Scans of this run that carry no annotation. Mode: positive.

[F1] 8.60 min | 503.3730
97.1069 29
109.1061 29
117.0894 37
155.0414 31
201.1611 31
219.1022 140
246.2299 39
281.2456 34
282.2513 32
315.0094 32
457.2660 36
501.3570 137
501.4027 39
503.3705 999

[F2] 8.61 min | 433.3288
121.1020 92
123.1151 74
136.1242 74
149.0527 127
163.1513 71
179.1785 71
214.9932 84
238.1425 71
341.2845 76
384.3684 97
396.3742 94
413.3777 135
431.3014 99
433.3302 999

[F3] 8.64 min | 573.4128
245.1404 48
278.1344 46
284.2649 42
315.1547 44
317.1726 839
318.1776 237
396.3692 41
411.3562 39
424.3606 40
517.3141 39
570.4628 63
571.0115 40
571.4182 95
573.4097 999

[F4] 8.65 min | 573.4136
317.1722 903
318.1759 155
570.4390 44
571.4028 106
573.4124 999

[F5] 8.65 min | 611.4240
87.0443 54
115.1112 65
117.0900 75
135.1160 53
173.1564 53
189.1117 73
205.1953 53
301.2119 63
423.3701 87
425.3755 108
608.4503 68
608.9487 81
609.4514 141
611.4243 999

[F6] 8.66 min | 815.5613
81.0311 46
87.0451 77
117.0913 122
175.1274 56
244.1684 48
264.2718 46
313.1980 47
325.2175 52
795.5322 59
811.4610 46
812.5987 68
813.0936 272
813.5771 209
815.5602 999

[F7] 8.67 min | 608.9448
81.0298 99
115.1151 114
173.1515 117
185.1359 64
205.1994 117
214.1541 137
243.1746 59
285.2280 82
423.3607 999
424.3695 241
425.3728 106
605.4304 116
607.4182 114
608.9384 116

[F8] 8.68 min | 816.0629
99.0807 63
117.0885 49
175.1339 73
233.1734 58
325.2224 44
409.2656 54
467.3051 50
554.3730 40
679.4611 35
813.0766 144
813.5853 191
814.0845 52
814.5602 68
816.0633 999

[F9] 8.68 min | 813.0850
117.0910 333
157.1241 154
175.1335 304
233.1717 133
244.1719 102
351.2496 104
365.1383 131
525.3560 94
561.3675 109
809.4682 123
809.5994 211
810.6036 248
811.4808 101
813.0873 999

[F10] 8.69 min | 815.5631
87.0426 37
117.0904 41
137.1077 26
175.1338 58
233.1729 47
273.1892 29
302.2050 25
447.2874 25
505.3402 27
505.3727 27
679.4644 23
813.0832 154
813.5887 187
815.5605 999

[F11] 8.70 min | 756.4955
87.0439 238
117.0888 50
203.1267 67
337.1044 140
338.1064 49
445.2288 39
733.4810 72
734.5023 41
753.5515 53
753.5945 58
754.0135 346
754.5190 291
754.6041 41
756.4922 999

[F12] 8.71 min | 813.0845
81.0302 112
117.0921 517
175.1327 289
215.1510 112
233.1711 145
244.1626 127
273.1937 108
331.7339 107
337.1065 144
389.2498 113
497.3201 117
804.5690 116
809.5692 169
813.0820 999

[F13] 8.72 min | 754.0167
87.0443 766
101.0959 92
200.1228 138
203.1239 75
233.1815 87
337.1038 322
411.3546 74
429.2796 67
707.4507 70
733.4881 356
733.9958 196
751.5387 319
752.0366 187
754.0205 999

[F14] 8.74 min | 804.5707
115.0765 256
117.0908 999
118.0952 170
175.1322 397
176.1381 158
186.1262 303
215.1459 356
233.1757 258
244.1702 241
273.1929 241
302.2097 188
331.2308 221
737.5026 173
801.5424 211

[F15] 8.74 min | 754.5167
81.0327 122
87.0440 999
115.0779 146
203.1273 179
258.1694 105
337.1055 282
365.1373 108
733.4985 202
733.9910 182
751.5349 310
752.0308 210
752.5383 109
752.8673 138
754.5143 900

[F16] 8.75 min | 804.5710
99.0797 220
117.0915 999
175.1344 577
186.1268 762
215.1455 555
233.1780 352
244.1671 477
291.2142 360
302.2090 354
447.2948 234
505.3371 198
563.3784 245
679.4501 245
801.5641 251

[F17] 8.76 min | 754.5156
81.0322 143
87.0437 902
145.0854 148
229.1415 150
258.1674 141
287.1818 136
337.1063 521
733.4846 189
733.9966 262
751.5174 158
751.5506 182
752.0471 245
752.5406 240
754.5200 999

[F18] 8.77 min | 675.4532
99.0785 86
157.1245 73
177.1195 82
206.1387 69
235.1626 88
337.1044 379
365.1362 938
417.2300 146
425.3784 77
652.9604 90
672.4653 129
672.9738 290
673.4607 604
675.4500 999

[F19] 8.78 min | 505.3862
115.0796 13
123.1213 12
177.0497 12
261.2320 15
267.1657 11
337.1019 17
365.1686 11
457.2654 11
502.3826 14
503.1528 13
503.2844 153
503.3299 34
503.4054 23
505.3867 999

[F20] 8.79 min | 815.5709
87.0457 27
117.0916 46
186.1235 29
389.2546 32
447.2947 37
505.3416 44
505.3899 44
621.4146 49
652.5915 46
679.4562 33
812.5894 35
813.0801 145
813.5814 118
815.5605 999

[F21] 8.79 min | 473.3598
85.1021 17
109.1030 32
175.1116 42
191.1097 29
217.1524 16
257.1952 15
299.2364 21
337.1018 22
411.3595 31
429.3743 292
430.3759 145
431.3751 20
471.3319 127
473.3604 999

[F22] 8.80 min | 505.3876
80.9469 17
117.0575 19
141.0603 25
205.1565 19
207.8224 17
311.1943 20
389.8275 22
429.3946 18
457.2680 18
486.3969 18
502.3473 21
503.2750 124
503.4122 51
505.3858 999

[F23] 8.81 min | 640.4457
135.0799 48
173.1526 68
185.1394 61
227.0916 56
243.1766 62
308.2970 52
624.5473 103
637.4602 63
637.5024 75
637.9658 70
638.4567 97
638.4949 98
638.5482 54
640.4468 999

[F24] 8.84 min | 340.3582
88.0748 17
163.0759 17
170.1517 6
172.1697 6
177.1687 6
179.1770 7
228.8988 6
239.1872 7
303.3084 6
337.0983 8
338.0734 10
338.1072 100
338.3411 24
340.3583 999

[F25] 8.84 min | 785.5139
81.0298 37
87.0420 205
115.0741 37
200.1251 40
203.1283 64
229.1392 35
365.1329 34
762.5215 85
763.0179 64
763.5151 42
783.0400 265
783.5416 312
783.5882 111
785.5149 999

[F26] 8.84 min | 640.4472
99.0824 29
115.1090 63
117.0922 65
173.1512 57
214.1554 62
243.1766 68
272.1963 94
337.0997 36
398.3540 35
619.5900 29
637.4451 32
637.9604 51
638.4601 74
640.4456 999

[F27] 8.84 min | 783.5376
87.0443 999
157.1210 125
203.1281 182
365.1418 233
475.2881 111
615.4613 115
733.9934 154
751.4768 117
762.5171 233
763.0092 417
780.5712 297
781.5401 186
781.5782 273
783.5383 977

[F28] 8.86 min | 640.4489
115.1102 53
167.1060 31
173.1526 60
214.1556 32
215.1665 32
243.1783 71
301.2231 30
397.3519 36
637.4664 58
637.9586 99
638.4293 51
638.4754 107
638.5237 32
640.4480 999

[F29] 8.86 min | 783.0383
87.0443 999
117.0900 135
157.1255 132
203.1300 210
229.1439 132
287.1815 132
762.5099 401
763.0192 369
763.5142 125
779.5031 149
780.5600 354
781.0649 205
781.5054 179
783.0424 833

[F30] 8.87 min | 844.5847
117.0909 48
215.1443 24
233.1738 23
365.1378 37
531.3666 80
532.3648 30
834.0917 30
841.2493 53
841.5757 29
841.6820 23
841.9158 28
842.1058 90
842.6119 161
844.5815 999

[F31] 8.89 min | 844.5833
117.0916 58
302.2070 15
389.2517 19
505.3315 18
531.3657 58
532.3685 20
545.3661 15
840.8881 34
841.2460 21
841.5787 43
842.1059 135
842.2461 21
842.6088 176
844.5835 999

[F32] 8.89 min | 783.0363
81.0305 78
87.0440 592
145.0835 102
175.1393 81
200.1235 164
203.1274 153
707.4697 87
762.5035 193
763.0109 148
763.5223 101
779.5436 140
780.5615 308
781.0606 164
783.0373 999

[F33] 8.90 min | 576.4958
87.0434 48
101.0697 60
133.1033 40
145.0988 34
161.1355 36
241.1551 41
395.3741 71
535.3731 58
573.3707 55
573.4254 57
573.4672 59
574.4188 51
574.4574 38
576.4967 999

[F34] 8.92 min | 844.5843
117.0897 44
175.1337 44
186.1272 19
389.2560 17
531.3613 38
563.3859 21
565.4202 18
834.0876 23
841.5776 38
842.1075 195
842.2325 22
842.4841 17
842.6051 150
844.5839 999

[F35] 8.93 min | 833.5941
81.0311 322
99.0808 390
115.0749 215
117.0909 999
175.1330 606
186.1277 438
215.1492 312
233.1761 275
244.1665 482
273.1944 209
302.2100 181
505.3357 233
621.4177 246
652.5892 194

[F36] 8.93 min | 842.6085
99.0795 128
117.0908 249
175.1340 185
233.1702 134
291.2165 110
505.3376 188
531.3570 129
621.4224 181
833.5920 101
834.6057 107
839.6266 212
840.8982 165
841.0958 162
842.6091 999

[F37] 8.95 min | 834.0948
99.0804 257
117.0904 999
157.1030 245
175.1330 623
186.1246 306
215.1449 539
233.1733 404
244.1666 451
273.1888 320
302.2115 332
447.2935 236
505.3337 287
652.5949 282
831.5657 212

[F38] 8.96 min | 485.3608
81.0711 24
89.0571 24
95.0862 28
98.1205 26
153.1622 24
155.1158 24
201.0874 112
202.0883 43
246.2508 32
258.0701 25
319.3019 26
465.3808 39
482.2855 24
485.3569 999

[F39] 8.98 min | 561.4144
280.2661 39
281.2975 103
282.2794 862
283.2816 91
298.2792 36
299.3043 92
309.3282 86
310.3119 751
311.3174 91
324.2910 40
327.3379 96
559.3987 168
561.4144 999

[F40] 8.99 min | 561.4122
280.2653 26
281.2952 122
282.2800 499
283.2833 32
299.3049 113
309.3252 82
310.3116 486
311.3155 33
327.3351 83
559.3879 154
561.4124 999

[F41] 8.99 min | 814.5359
87.0432 182
117.0901 44
145.0861 27
175.1317 36
229.1504 29
383.2629 26
763.5184 35
791.5270 92
792.0471 33
792.5362 66
793.0388 26
812.0555 254
812.5630 327
814.5361 999

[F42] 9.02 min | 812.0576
87.0442 702
117.0857 106
203.1286 86
258.1639 102
475.2873 87
652.5931 77
762.5139 83
791.5338 313
792.0420 252
792.5395 88
793.0405 103
809.5801 234
810.0803 176
812.0583 999

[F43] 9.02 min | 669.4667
102.0741 25
115.1103 30
117.0912 33
173.1551 64
214.1523 65
229.1401 24
264.2692 29
272.1987 59
301.2159 39
330.2441 30
385.2770 39
666.9889 109
667.4861 99
669.4668 999

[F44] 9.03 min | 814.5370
87.0441 135
101.0977 20
117.0932 28
200.1221 32
203.1259 24
229.1424 23
791.5293 36
792.0402 41
792.5365 38
811.6262 26
812.0576 304
812.5556 254
812.6228 49
814.5383 999

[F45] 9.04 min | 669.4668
81.0295 20
115.1129 21
173.1540 68
185.1327 23
214.1611 21
243.1736 50
272.1999 21
385.2751 41
666.4633 29
666.9968 62
667.4431 47
667.4958 69
667.5413 25
669.4671 999

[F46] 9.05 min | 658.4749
115.1096 231
117.0908 147
173.1532 261
214.1535 199
264.2695 294
282.2783 519
300.2900 213
401.2296 310
411.3640 714
412.3608 265
620.5969 159
638.6108 392
639.6177 189
656.6187 999

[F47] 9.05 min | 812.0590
87.0448 588
117.0893 127
203.1322 109
233.1716 140
262.2577 149
778.6163 147
791.5316 250
792.0423 177
792.5437 140
808.5807 97
809.4973 122
809.5804 135
810.0928 137
812.0589 999

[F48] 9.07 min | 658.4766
81.0307 265
115.1134 175
173.1539 409
185.1362 227
214.1572 260
282.2773 532
401.2314 448
402.2357 194
411.3629 999
412.3651 371
638.6134 518
639.6120 291
656.6183 932
658.4853 183

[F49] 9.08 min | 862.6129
81.0301 237
99.0800 255
117.0899 999
175.1321 859
186.1246 309
215.1434 365
233.1807 402
244.1650 325
273.1847 482
291.2194 307
389.2561 195
505.3399 209
859.5888 295
862.6059 198

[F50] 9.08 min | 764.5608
81.0308 42
87.0454 45
101.0704 64
117.0910 43
175.1337 48
273.1842 53
363.9065 38
737.5082 38
761.5368 55
761.8519 51
762.1879 56
762.5306 98
762.8650 54
764.5597 999

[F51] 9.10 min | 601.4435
123.0810 42
262.2486 59
280.2656 48
315.1565 95
317.1733 999
318.1782 291
331.2148 49
562.5316 68
580.5312 140
581.5367 90
598.4752 49
599.4342 279
601.4436 972

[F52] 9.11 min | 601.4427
317.1719 999
318.1765 217
411.3597 43
580.5280 46
581.5319 50
598.4550 47
598.4835 57
599.4373 127
601.4442 760

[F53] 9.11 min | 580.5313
109.1034 166
117.0924 250
167.1066 171
175.1338 217
215.1595 173
273.1834 163
279.2307 178
280.2610 173
282.2817 168
314.2735 212
562.5105 446
566.5373 166
577.4550 321
580.5283 999

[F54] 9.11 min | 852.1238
101.0956 167
108.0863 429
115.0743 300
117.0911 888
118.0937 169
175.1333 999
176.1363 406
204.1549 309
233.1752 602
262.1923 347
291.2186 602
407.2927 174
807.9966 532
849.5898 304

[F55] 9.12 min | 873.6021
117.0912 39
459.2191 69
460.2254 71
461.2299 45
505.2253 48
533.2557 272
534.2587 109
592.2680 131
593.2759 450
594.2767 183
870.5693 123
871.1260 199
871.5754 965
873.6005 999

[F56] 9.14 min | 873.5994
459.2171 119
460.2230 86
461.2307 63
505.2226 36
519.2360 39
533.2552 380
534.2585 151
592.2655 187
593.2756 534
594.2783 204
870.5632 86
871.1280 105
871.5750 732
873.6019 999

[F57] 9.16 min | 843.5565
81.0288 36
87.0442 159
203.1295 44
233.1762 25
258.1645 30
820.5604 78
821.0511 66
840.2521 28
841.0787 230
841.2456 54
841.5110 38
841.5804 448
841.6562 45
843.5585 999

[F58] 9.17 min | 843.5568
81.0321 33
87.0443 163
203.1283 55
820.5555 97
821.0590 63
821.5569 29
822.0577 26
839.6207 31
841.0817 315
841.2261 41
841.5825 351
841.6581 31
841.9153 39
843.5554 999

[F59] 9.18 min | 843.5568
81.0322 23
87.0437 158
145.0851 21
229.1420 23
820.5618 64
821.0579 48
821.5573 49
840.2575 32
840.9299 20
841.0810 317
841.4742 20
841.5828 295
841.9222 45
843.5576 999

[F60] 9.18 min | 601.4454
315.1543 101
317.1733 934
318.1779 225
411.3633 999
412.3651 286
599.4272 160
601.4423 748

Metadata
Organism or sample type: Homo sapiens
Acquired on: maXis
Run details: material: feces
Project: Danone fermentation study
